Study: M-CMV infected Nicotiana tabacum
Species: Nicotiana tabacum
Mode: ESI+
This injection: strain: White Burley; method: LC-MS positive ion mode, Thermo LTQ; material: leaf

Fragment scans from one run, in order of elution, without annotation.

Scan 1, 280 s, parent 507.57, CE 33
strong (>30%): 203.03 327.24 329.39
medium (5-30%): 201.07 204.11 328.36 330.35 489.59
weak (<5%): 309.31 345.38

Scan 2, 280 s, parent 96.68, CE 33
strong (>30%): 95.90 96.93

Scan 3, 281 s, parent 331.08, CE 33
strong (>30%): 312.38 313.31
medium (5-30%): 122.14 192.19 208.80 257.23 295.28 298.26 299.43 314.28 316.28
weak (<5%): 104.92 123.02 187.12 194.11 202.07 252.41 253.04 253.76 267.11 268.13 270.24 275.18 276.13 277.04 280.20 285.29 286.54 287.26 288.27 289.40 301.62 302.55

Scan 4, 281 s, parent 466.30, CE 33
strong (>30%): 258.79 295.05
medium (5-30%): 137.20 241.14 257.81 277.04 448.31
weak (<5%): 176.97 222.92 251.35 268.82 269.42 287.12 288.40 299.08 312.35 334.09 431.02 447.32

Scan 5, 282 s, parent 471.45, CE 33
strong (>30%): 333.26 335.07
medium (5-30%): 279.36 316.24 336.23 339.35 340.38 453.41
weak (<5%): 202.99 215.11 293.21 309.33 442.02 452.32 454.36

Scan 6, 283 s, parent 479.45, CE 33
strong (>30%): 275.10 299.28 317.15 423.37
medium (5-30%): 245.22 257.19 261.13 276.24 300.34 318.31 424.33 460.23
weak (<5%): 203.15 359.49 461.32

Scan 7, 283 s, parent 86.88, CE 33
strong (>30%): 86.97
weak (<5%): 68.84

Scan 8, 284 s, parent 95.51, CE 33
strong (>30%): 94.87 95.88

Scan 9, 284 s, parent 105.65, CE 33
strong (>30%): 105.98
weak (<5%): 59.96 72.96 77.00 86.78 87.92 88.86

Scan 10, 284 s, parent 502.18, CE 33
strong (>30%): 269.32 287.26
medium (5-30%): 229.35 259.27 305.30 449.25 467.10 484.43
weak (<5%): 163.17 171.26 173.28 199.21 203.07 207.16 213.26 221.23 243.24 245.22 304.38 321.42 339.33 383.14 413.24 431.48 466.42 483.53

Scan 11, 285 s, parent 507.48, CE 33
strong (>30%): 327.40
medium (5-30%): 203.04 309.32 328.34 329.36 330.47 460.42 461.59 489.39
weak (<5%): 490.51

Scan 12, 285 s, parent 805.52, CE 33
strong (>30%): 611.43 643.33 773.40
weak (<5%): 490.39 737.36 774.44

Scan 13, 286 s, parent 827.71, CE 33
strong (>30%): 795.50 796.48
medium (5-30%): 794.85
weak (<5%): 541.28

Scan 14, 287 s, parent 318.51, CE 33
strong (>30%): 256.37
medium (5-30%): 257.40 300.48
weak (<5%): 301.40

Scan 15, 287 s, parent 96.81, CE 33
strong (>30%): 96.92
weak (<5%): 54.94 68.94

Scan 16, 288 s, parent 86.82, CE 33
strong (>30%): 86.92
weak (<5%): 68.90

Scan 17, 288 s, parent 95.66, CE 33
strong (>30%): 94.96 95.92

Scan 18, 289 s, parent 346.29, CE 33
strong (>30%): 212.98 275.19 293.18 311.17
medium (5-30%): 155.14 173.06 195.14 310.48
weak (<5%): 235.14 257.34 327.29 328.34

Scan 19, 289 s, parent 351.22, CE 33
strong (>30%): 235.17 281.18 333.24
medium (5-30%): 253.30 282.24 315.40 334.33
weak (<5%): 195.09 236.08 306.32 318.86 332.54

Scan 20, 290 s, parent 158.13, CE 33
strong (>30%): 101.91 158.07
weak (<5%): 56.90 103.03 116.04 138.97

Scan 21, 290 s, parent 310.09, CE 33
strong (>30%): 292.94
medium (5-30%): 162.82
weak (<5%): 145.04 291.54

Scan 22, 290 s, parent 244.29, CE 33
strong (>30%): 226.20

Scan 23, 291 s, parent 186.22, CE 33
strong (>30%): 56.94 70.89 84.84 168.98
medium (5-30%): 98.92 110.01 153.02 153.90 166.96 168.02
weak (<5%): 68.92 82.85 112.86 127.02 149.13 151.04 157.15 186.24

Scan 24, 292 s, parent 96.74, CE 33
strong (>30%): 96.82
weak (<5%): 68.96

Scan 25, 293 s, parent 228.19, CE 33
strong (>30%): 175.11 193.15 210.21 211.18
weak (<5%): 94.97 97.04 108.99 132.99 135.05 147.22 151.18 158.84

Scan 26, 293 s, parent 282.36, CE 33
strong (>30%): 250.15
medium (5-30%): 251.18

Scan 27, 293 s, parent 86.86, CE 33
strong (>30%): 86.92
weak (<5%): 68.99

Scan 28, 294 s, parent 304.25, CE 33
strong (>30%): 286.82
medium (5-30%): 199.00 212.26 285.29 286.13
weak (<5%): 229.33 245.29 257.22 267.31

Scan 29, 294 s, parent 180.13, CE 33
strong (>30%): 133.07 134.06 163.09
medium (5-30%): 132.04 135.06 147.98 151.05 160.92 162.05
weak (<5%): 121.06 122.97 137.17 145.09 146.97 166.11 180.18

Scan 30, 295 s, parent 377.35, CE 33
strong (>30%): 359.39
medium (5-30%): 219.09 360.38
weak (<5%): 341.28

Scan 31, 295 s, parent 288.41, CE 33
strong (>30%): 269.29 270.36
medium (5-30%): 88.00 102.12 105.95 199.32 213.24 227.30 229.24 271.36
weak (<5%): 108.97 118.92 133.07 137.17 145.15 147.20 149.18 159.24 161.16 163.05 172.91 175.18 177.13 185.17 187.15 189.14 201.32 203.33 214.20 217.07 230.29 231.22 243.31 244.31 245.30 259.26

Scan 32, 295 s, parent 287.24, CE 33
strong (>30%): 269.23
medium (5-30%): 145.11 159.10 173.03 199.06 203.12 213.18 227.23 229.32 231.27 243.21 245.36 268.25 270.29
weak (<5%): 106.09 109.00 118.98 120.82 123.04 132.98 135.06 136.99 147.17 149.06 151.19 161.08 163.08 175.18 177.08 185.17 187.12 189.18 191.33 201.28 217.13 259.10

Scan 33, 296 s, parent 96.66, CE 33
strong (>30%): 95.84 96.86

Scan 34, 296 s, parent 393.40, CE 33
strong (>30%): 361.38
medium (5-30%): 362.40

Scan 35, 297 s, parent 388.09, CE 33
strong (>30%): 126.95 263.23 281.03 369.41 371.32
medium (5-30%): 118.95 137.15 144.98 163.12 203.07 232.97 241.14 244.99 265.13 266.39 269.25 282.19 283.04 287.05 313.46 318.80 326.24 327.69 341.24 343.16 349.34 351.42 352.26 353.36 355.32 356.31 368.74 370.48
weak (<5%): 270.26 328.60 360.47

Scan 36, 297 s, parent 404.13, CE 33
strong (>30%): 387.16
weak (<5%): 369.37

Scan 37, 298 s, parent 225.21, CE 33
strong (>30%): 99.89
medium (5-30%): 143.10 207.12
weak (<5%): 82.90 100.95

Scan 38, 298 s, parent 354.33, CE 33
strong (>30%): 319.23
medium (5-30%): 318.58 325.09 326.24
weak (<5%): 301.23 335.28 336.35 337.14

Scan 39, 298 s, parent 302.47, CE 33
strong (>30%): 284.41
medium (5-30%): 101.97 106.09 258.41 285.40
weak (<5%): 87.81 245.18 267.14

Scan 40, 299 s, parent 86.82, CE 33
strong (>30%): 86.93
weak (<5%): 68.87
